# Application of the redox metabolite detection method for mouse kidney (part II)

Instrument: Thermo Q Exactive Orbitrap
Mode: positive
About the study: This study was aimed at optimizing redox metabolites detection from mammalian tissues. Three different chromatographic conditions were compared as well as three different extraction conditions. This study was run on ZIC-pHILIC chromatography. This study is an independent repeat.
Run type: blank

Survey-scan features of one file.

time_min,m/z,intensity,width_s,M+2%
16.92,183.138,3.7e4,292,-
16.94,173.136,3.7e4,404,-
16.97,412.850,5.2e4,217,-
16.99,74.096,3.4e6,13,-
17.12,139.123,8.1e5,238,-
17.17,311.944,1.5e5,201,-
17.17,312.944,3.5e4,112,-
17.19,114.091,3.9e5,75,-
17.24,74.060,3.4e4,413,-
17.37,375.937,1.1e5,234,-
17.37,452.881,8.0e4,258,-
17.44,74.096,3.2e6,22,-
17.47,351.937,2.8e5,234,-
17.47,376.900,3.6e4,67,-
17.54,163.112,3.6e4,151,-
17.54,390.877,3.5e4,211,-
17.57,74.096,3.1e6,15,-
17.59,285.200,3.8e4,198,-
17.69,269.004,4.7e4,157,-
17.72,181.939,1.1e5,36,-
17.72,183.939,4.2e4,37,-
17.74,182.940,3.6e4,24,-
17.77,277.957,6.2e4,124,-
17.77,185.940,4.1e4,34,-
17.79,74.096,2.7e6,15,-
17.79,128.953,7.4e5,18,-
17.79,234.967,3.6e4,195,-
17.82,114.091,4.0e5,16,-
17.82,453.902,6.3e4,189,-
17.84,233.967,3.1e5,211,-
17.84,257.967,1.4e5,216,-
17.87,373.945,6.0e4,126,-
17.89,259.916,4.8e4,54,-
17.92,114.091,3.9e5,19,-
17.92,165.054,3.4e4,333,-
17.94,378.900,1.1e5,234,-
17.94,199.997,3.4e4,111,-
17.99,128.953,7.9e5,9,-
18.02,223.980,3.4e4,160,-
18.04,352.909,4.0e4,148,-
18.07,538.839,3.7e4,184,-
18.09,256.983,7.4e4,139,-
18.09,352.937,4.6e4,169,-
18.12,352.921,9.5e4,210,-
18.14,219.971,3.8e4,166,-
18.17,346.982,1.6e5,208,-
18.17,274.959,3.6e4,93,-
18.19,375.925,5.0e4,129,-
18.24,202.144,3.6e4,73,-
18.27,234.951,3.7e4,148,-
18.29,250.994,9.0e4,171,-
18.29,390.867,4.3e4,126,-
18.34,74.096,2.4e6,7,-
18.34,418.893,1.1e5,247,-
18.34,274.994,7.9e4,145,-
18.37,114.091,4.3e5,42,-
18.37,438.841,7.5e4,226,-
18.37,758.220,3.5e4,100,-
18.39,74.096,2.9e6,30,-
18.39,200.128,3.7e4,389,-
18.42,256.933,3.6e4,124,-
18.47,297.960,1.1e5,217,-
18.47,251.978,7.5e4,163,-
18.57,128.953,1.1e6,34,-
18.57,139.050,4.5e4,7,-
18.74,275.956,3.5e4,33,-
18.77,128.953,1.3e6,12,-
18.84,74.096,2.4e6,6,-
18.94,128.953,1.6e6,10,-
18.99,456.814,3.4e4,81,-
19.02,344.892,3.4e4,99,-
19.12,180.939,3.4e4,60,-
19.14,128.953,1.9e6,12,-
19.22,416.821,3.8e4,214,-
19.37,360.864,3.6e4,43,-
19.39,128.953,2.8e6,15,-
19.44,528.829,6.1e4,70,-
19.44,139.050,4.4e4,13,-
19.47,322.879,5.0e4,60,-
19.49,74.098,3.5e4,28,-
19.59,570.846,3.8e4,39,-
19.59,538.805,3.5e4,52,-
19.64,296.917,1.6e5,43,-
19.64,206.943,1.0e5,57,-
19.67,274.936,3.4e4,36,-
19.72,424.864,1.1e5,39,-
19.72,252.928,1.1e5,45,-
19.72,486.838,8.8e4,39,-
19.72,306.901,7.4e4,54,-
19.72,242.914,7.3e4,54,-
19.72,526.883,5.8e4,28,-
19.72,586.785,4.4e4,43,-
19.72,612.182,3.6e4,33,-
19.72,616.782,3.5e4,42,-
19.74,318.900,2.5e5,45,-
19.74,380.874,2.3e5,42,-
19.74,446.846,1.9e5,36,-
19.74,284.920,9.8e4,69,-
19.74,552.810,7.0e4,36,-
19.74,358.891,5.6e4,33,-
19.77,292.908,8.8e4,64,-
19.77,550.811,6.1e4,58,-
19.77,486.864,5.7e4,37,-
19.77,380.900,5.6e4,40,-
19.77,139.050,5.0e4,18,-
19.79,402.882,1.1e5,45,-
19.79,384.879,6.5e4,69,-
19.79,398.872,5.6e4,46,-
19.82,128.953,4.2e6,30,-
19.82,234.917,1.3e6,48,2
19.82,168.946,7.5e5,60,-
19.82,340.882,3.9e5,40,-
19.82,308.885,2.4e5,60,-
19.82,180.964,1.5e5,66,-
19.82,484.895,1.4e5,46,-
19.82,414.850,1.4e5,52,-
19.82,208.938,8.9e4,40,-
19.82,290.884,8.2e4,67,-
19.82,652.757,5.8e4,34,-
19.82,388.851,5.4e4,57,-
19.82,508.846,5.3e4,39,-
19.82,312.907,5.3e4,36,-
19.82,494.815,4.8e4,28,-
19.82,396.848,4.4e4,52,-
19.82,290.853,4.3e4,60,-
19.82,358.918,3.7e4,40,-
19.84,274.910,7.8e5,43,-
19.84,546.793,9.5e4,42,-
19.84,286.928,5.3e4,30,-
19.84,464.843,3.7e4,46,-
19.84,212.936,3.4e4,37,-
19.86,366.868,8.9e4,57,-
19.86,480.820,7.4e4,43,-
19.86,358.880,5.4e4,60,-
19.86,472.834,4.6e4,54,-
19.86,630.776,3.5e4,28,-
19.89,374.857,1.8e5,54,-
19.89,328.910,4.5e4,72,-
19.89,530.828,4.2e4,36,-
19.91,464.882,5.2e4,45,-
19.91,572.792,4.9e4,46,-
19.91,139.050,3.9e4,10,-
19.94,484.839,4.4e4,70,-
19.96,450.851,6.1e4,60,-
19.96,462.819,3.5e4,79,-
19.99,164.930,3.9e4,135,-
20.09,139.050,4.3e4,18,-
20.34,540.796,3.5e4,40,-
20.46,113.107,5.5e5,366,-
20.56,456.814,3.6e4,40,-
